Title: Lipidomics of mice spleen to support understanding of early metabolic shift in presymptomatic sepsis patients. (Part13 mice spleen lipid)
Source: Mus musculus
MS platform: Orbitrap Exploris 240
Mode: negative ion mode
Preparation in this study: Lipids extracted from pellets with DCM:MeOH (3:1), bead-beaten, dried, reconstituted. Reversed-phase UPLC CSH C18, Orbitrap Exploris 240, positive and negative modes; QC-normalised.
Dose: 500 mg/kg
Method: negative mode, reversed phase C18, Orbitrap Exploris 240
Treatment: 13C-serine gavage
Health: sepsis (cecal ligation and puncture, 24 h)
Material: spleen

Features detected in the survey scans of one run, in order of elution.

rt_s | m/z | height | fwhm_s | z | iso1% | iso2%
536 | 512.166 | 2.1e5 | 20 | - | - | -
536 | 1150.123 | 1.9e5 | 10 | - | - | -
536 | 1123.104 | 1.8e5 | 8 | 1 | 60 | 46
537 | 893.154 | 9.5e5 | 8 | 1 | 75 | 77
537 | 1131.133 | 5.1e5 | 9 | 1 | 104 | -
537 | 988.444 | 2.3e5 | 9 | 1 | 60 | -
537 | 1050.417 | 1.9e5 | 10 | 1 | 53 | -
537 | 1103.139 | 1.8e5 | 10 | - | - | -
538 | 1013.088 | 8.5e5 | 9 | 1 | 89 | 95
538 | 867.436 | 2.5e5 | 9 | - | - | -
538 | 1148.122 | 1.7e5 | 9 | - | - | -
538 | 995.077 | 7.3e5 | 9 | 1 | 85 | 79
538 | 858.487 | 6.3e5 | 10 | 1 | 48 | 16
538 | 820.479 | 3.3e5 | 9 | 1 | 51 | -
538 | 842.459 | 2.2e5 | 9 | 1 | 47 | -
538 | 955.229 | 2.2e5 | 16 | 1 | 43 | 24
538 | 785.509 | 1.8e5 | 9 | 1 | 37 | -
539 | 852.470 | 1.6e6 | 9 | 1 | 54 | 15
539 | 1446.033 | 8.0e5 | 7 | 1 | 92 | 43
539 | 920.457 | 7.8e5 | 10 | 1 | 49 | 16
539 | 1016.088 | 5.0e5 | 9 | 1 | 57 | 28
539 | 884.487 | 4.3e5 | 9 | 1 | 54 | -
539 | 780.471 | 3.8e5 | 10 | 1 | 40 | 44
539 | 807.485 | 2.7e5 | 10 | 1 | 46 | -
539 | 491.359 | 2.7e5 | 14 | 1 | 46 | -
539 | 1468.012 | 2.5e5 | 7 | 1 | 92 | 47
539 | 836.494 | 2.4e5 | 9 | 1 | 64 | -
539 | 1041.079 | 2.2e5 | 9 | 1 | 94 | 91
539 | 922.577 | 2.1e5 | 14 | 1 | 57 | -
539 | 231.932 | 1.8e5 | 46 | - | - | -
539 | 421.226 | 3.4e5 | 9 | 1 | 28 | -
539 | 864.613 | 3.2e5 | 9 | 1 | 60 | -
539 | 868.443 | 2.5e5 | 9 | 1 | 52 | 43
540 | 856.494 | 2.6e5 | 9 | 1 | 60 | -
540 | 981.427 | 1.8e5 | 10 | - | - | -
541 | 982.427 | 2.7e5 | 10 | - | - | -
541 | 806.474 | 3.2e5 | 10 | - | - | -
541 | 843.584 | 2.2e5 | 10 | - | - | -
543 | 970.203 | 5.1e5 | 7 | 1 | 82 | 67
543 | 864.163 | 3.5e5 | 9 | 1 | 78 | -
543 | 1007.124 | 4.3e5 | 7 | 1 | 83 | 49
543 | 1006.123 | 3.7e5 | 7 | - | - | -
543 | 935.203 | 2.3e5 | 6 | 1 | 50 | -
543 | 746.118 | 2.1e5 | 8 | - | - | -
543 | 977.172 | 2.0e5 | 7 | 1 | 82 | 72
544 | 945.182 | 9.1e5 | 7 | 1 | 56 | 42
544 | 1021.200 | 9.1e5 | 9 | 1 | 87 | 81
544 | 943.184 | 7.3e5 | 8 | 1 | 91 | -
544 | 461.116 | 6.7e5 | 9 | 1 | 37 | -
544 | 890.198 | 5.8e5 | 9 | - | - | -
544 | 891.196 | 5.3e5 | 9 | 1 | 55 | -
544 | 982.117 | 5.0e5 | 10 | 1 | 83 | 44
544 | 863.162 | 4.0e5 | 9 | - | - | -
544 | 1456.075 | 3.5e5 | 7 | 1 | 84 | 60
544 | 655.068 | 2.8e5 | 8 | 1 | 61 | 50
544 | 203.087 | 2.7e5 | 20 | - | - | -
544 | 935.112 | 2.6e5 | 12 | - | - | -
544 | 595.098 | 2.3e5 | 9 | - | - | -
544 | 747.116 | 2.0e5 | 8 | 1 | 46 | -
544 | 946.578 | 1.9e5 | 7 | 1 | 55 | -
545 | 889.197 | 6.4e5 | 9 | - | - | -
545 | 507.121 | 2.7e5 | 9 | 1 | 40 | 30
545 | 745.119 | 2.7e5 | 8 | - | - | -
545 | 937.110 | 2.2e5 | 14 | 1 | 66 | 40
545 | 933.203 | 1.7e5 | 6 | 1 | 88 | -
545 | 667.141 | 4.7e5 | 12 | 1 | 61 | 52
545 | 314.078 | 2.0e5 | 28 | - | - | -
547 | 202.079 | 9.6e5 | 20 | - | - | -
547 | 801.126 | 6.0e5 | 9 | - | - | -
547 | 981.116 | 4.3e5 | 12 | - | - | -
547 | 936.112 | 2.2e5 | 13 | - | - | -
547 | 1044.492 | 1.9e5 | 14 | - | - | -
547 | 750.535 | 1.5e6 | 14 | 1 | 20 | 56
547 | 956.121 | 8.9e5 | 10 | 1 | 56 | 26
547 | 1071.167 | 5.3e5 | 13 | 1 | 105 | -
547 | 790.539 | 3.9e5 | 10 | 1 | 68 | 25
548 | 766.539 | 5.3e5 | 12 | 1 | 57 | -
548 | 977.508 | 3.0e5 | 13 | 1 | 33 | -
548 | 983.537 | 2.2e5 | 11 | - | - | -
548 | 879.489 | 2.0e5 | 15 | 1 | 32 | -
549 | 909.521 | 7.2e5 | 13 | - | - | -
549 | 802.127 | 5.2e5 | 8 | 1 | 79 | -
549 | 862.519 | 3.4e5 | 13 | 1 | 58 | -
549 | 718.536 | 2.4e5 | 6 | 1 | 30 | -
549 | 1482.091 | 4.7e5 | 10 | 1 | 89 | 44
549 | 1074.166 | 3.4e5 | 13 | 1 | 55 | 29
549 | 1038.477 | 2.3e5 | 13 | - | - | -
550 | 768.532 | 9.6e5 | 11 | 1 | 44 | 38
550 | 816.516 | 6.3e5 | 16 | 1 | 50 | -
550 | 836.518 | 2.9e5 | 13 | 1 | 51 | 44
550 | 1043.175 | 2.5e5 | 10 | 1 | 89 | 93
550 | 969.486 | 2.0e5 | 13 | 1 | 65 | -
551 | 908.517 | 1.4e6 | 13 | - | - | -
551 | 976.505 | 5.9e5 | 14 | - | - | -
551 | 910.522 | 2.5e5 | 12 | 1 | 30 | -
551 | 892.540 | 2.3e5 | 12 | 1 | 63 | 31
551 | 914.534 | 4.8e5 | 13 | 1 | 52 | -
552 | 830.522 | 4.3e5 | 13 | 1 | 47 | -
553 | 930.505 | 1.7e5 | 14 | 1 | 52 | -
553 | 760.528 | 1.9e5 | 11 | 1 | 51 | -
554 | 814.596 | 9.9e5 | 11 | 1 | 48 | 15
554 | 860.542 | 1.8e5 | 11 | 1 | 57 | -
555 | 880.603 | 5.6e5 | 22 | 1 | 52 | -
555 | 878.486 | 3.8e5 | 17 | - | - | -
555 | 921.150 | 2.5e5 | 8 | 1 | 80 | 58
555 | 946.474 | 1.8e5 | 17 | 1 | 55 | -
557 | 502.138 | 2.0e5 | 14 | - | - | -
559 | 221.842 | 3.2e5 | 12 | - | - | -
559 | 210.950 | 9.4e5 | 129 | - | - | -
559 | 256.955 | 7.9e5 | 129 | - | - | -
559 | 219.845 | 4.8e5 | 12 | - | - | -
559 | 299.002 | 4.0e5 | 72 | - | - | -
559 | 229.874 | 2.0e5 | 20 | - | - | -
560 | 235.926 | 3.1e5 | 131 | - | - | -
560 | 239.949 | 2.7e5 | 57 | - | - | -
560 | 225.897 | 2.5e5 | 23 | - | - | -
560 | 229.921 | 2.0e5 | 12 | - | - | -
560 | 217.866 | 2.0e5 | 12 | - | - | -
560 | 261.892 | 1.7e5 | 11 | - | - | -
562 | 221.025 | 7.5e5 | 51 | - | - | -
562 | 207.976 | 2.6e5 | 31 | - | - | -
564 | 877.214 | 3.8e5 | 22 | 1 | 77 | 62
566 | 724.528 | 1.0e6 | 23 | 1 | 45 | 14
567 | 249.978 | 4.0e5 | 35 | - | - | -
568 | 918.555 | 2.2e5 | 14 | 1 | 77 | 31
568 | 889.543 | 2.2e5 | 14 | 1 | 37 | -
568 | 863.535 | 1.7e5 | 12 | - | - | -
568 | 934.533 | 1.3e6 | 15 | 1 | 52 | 18
568 | 794.547 | 8.1e5 | 14 | 1 | 54 | 45
568 | 940.549 | 5.6e5 | 17 | - | - | -
568 | 856.537 | 4.2e5 | 16 | 1 | 51 | -
568 | 821.565 | 3.4e5 | 14 | - | - | -
568 | 1003.524 | 3.2e5 | 16 | 1 | 37 | -
569 | 1070.508 | 2.6e5 | 17 | 1 | 55 | 37
569 | 924.507 | 2.1e5 | 16 | - | - | -
569 | 956.523 | 1.9e5 | 16 | 1 | 60 | -
569 | 1009.550 | 1.9e5 | 17 | - | - | -
569 | 801.613 | 1.8e5 | 9 | 1 | 52 | -
570 | 992.494 | 1.8e5 | 15 | - | - | -
570 | 1002.520 | 6.5e5 | 14 | - | - | -
570 | 1064.491 | 3.0e5 | 15 | - | - | -
570 | 941.554 | 2.9e5 | 15 | 1 | 32 | -
570 | 888.536 | 2.9e5 | 14 | - | - | -
570 | 808.588 | 1.8e5 | 14 | - | - | -
570 | 1132.479 | 1.8e5 | 16 | - | - | -
571 | 990.166 | 1.3e6 | 10 | 1 | 77 | 66
571 | 933.214 | 4.8e5 | 10 | 1 | 86 | 96
571 | 975.104 | 4.3e5 | 10 | - | - | -
571 | 203.087 | 2.6e5 | 14 | - | - | -
571 | 889.251 | 2.5e5 | 9 | 1 | 76 | 53
571 | 1030.112 | 2.4e5 | 10 | 1 | 76 | 84
571 | 995.502 | 2.1e5 | 18 | - | - | -
571 | 1004.217 | 2.1e5 | 8 | 1 | 98 | 66
571 | 728.523 | 2.0e5 | 10 | 1 | 57 | -
571 | 822.569 | 1.7e5 | 14 | 1 | 38 | -
572 | 889.197 | 8.8e5 | 10 | - | - | -
572 | 891.194 | 6.8e5 | 10 | - | - | -
572 | 863.163 | 6.6e5 | 9 | 1 | 78 | -
572 | 745.115 | 3.1e5 | 9 | 1 | 65 | -
572 | 655.068 | 3.0e5 | 11 | 1 | 56 | 47
572 | 866.162 | 2.3e5 | 9 | 1 | 54 | -
572 | 1025.203 | 2.8e5 | 10 | - | - | -
572 | 1011.195 | 2.0e5 | 10 | - | - | -
572 | 996.187 | 1.7e5 | 11 | 1 | 82 | 35
574 | 892.188 | 3.8e5 | 14 | - | - | -
574 | 890.198 | 7.4e5 | 10 | - | - | -
574 | 998.094 | 7.0e5 | 9 | 1 | 67 | 45
574 | 977.171 | 6.7e5 | 10 | 1 | 76 | 75
574 | 960.078 | 2.7e5 | 9 | 1 | 74 | -
574 | 849.111 | 1.8e5 | 12 | 1 | 72 | -
575 | 943.184 | 1.6e6 | 10 | 1 | 86 | 107
575 | 921.150 | 1.0e6 | 10 | 1 | 93 | 83
575 | 970.203 | 7.7e5 | 10 | 1 | 80 | 73
575 | 875.145 | 7.4e5 | 12 | 1 | 82 | 68
575 | 827.628 | 3.0e5 | 9 | 1 | 48 | -
575 | 1039.119 | 1.8e5 | 13 | - | - | -
575 | 970.108 | 1.3e6 | 10 | 1 | 78 | -
575 | 973.106 | 1.0e6 | 10 | 1 | 89 | -
575 | 760.528 | 4.7e5 | 8 | 1 | 43 | 14
575 | 962.080 | 3.8e5 | 8 | 1 | 55 | 62
575 | 597.100 | 2.6e5 | 12 | - | - | -
575 | 976.101 | 2.0e5 | 9 | - | - | -
575 | 1080.143 | 1.9e5 | 8 | - | - | -
575 | 1017.202 | 1.9e5 | 8 | - | - | -
576 | 1006.124 | 1.6e6 | 10 | 1 | 81 | 78
576 | 750.543 | 1.6e6 | 12 | 1 | 47 | 13
576 | 996.094 | 6.6e5 | 11 | 1 | 91 | -
576 | 775.548 | 5.2e5 | 10 | - | - | -
576 | 1081.145 | 2.6e5 | 8 | 1 | 86 | 47
576 | 205.840 | 2.5e5 | 10 | - | - | -
576 | 992.072 | 2.1e5 | 5 | 1 | 97 | 79
576 | 1046.015 | 1.9e5 | 5 | 1 | 69 | 105
576 | 1072.107 | 1.8e5 | 6 | 1 | 90 | 43
577 | 801.127 | 6.4e5 | 12 | 1 | 71 | -
577 | 982.227 | 5.7e5 | 11 | 1 | 83 | 54
577 | 1019.201 | 2.3e5 | 9 | 1 | 60 | -
577 | 1018.203 | 2.1e5 | 8 | - | - | -
577 | 595.100 | 5.4e5 | 11 | 1 | 52 | -
577 | 1095.219 | 3.1e5 | 10 | 1 | 100 | 98
578 | 774.544 | 9.8e5 | 11 | - | - | -
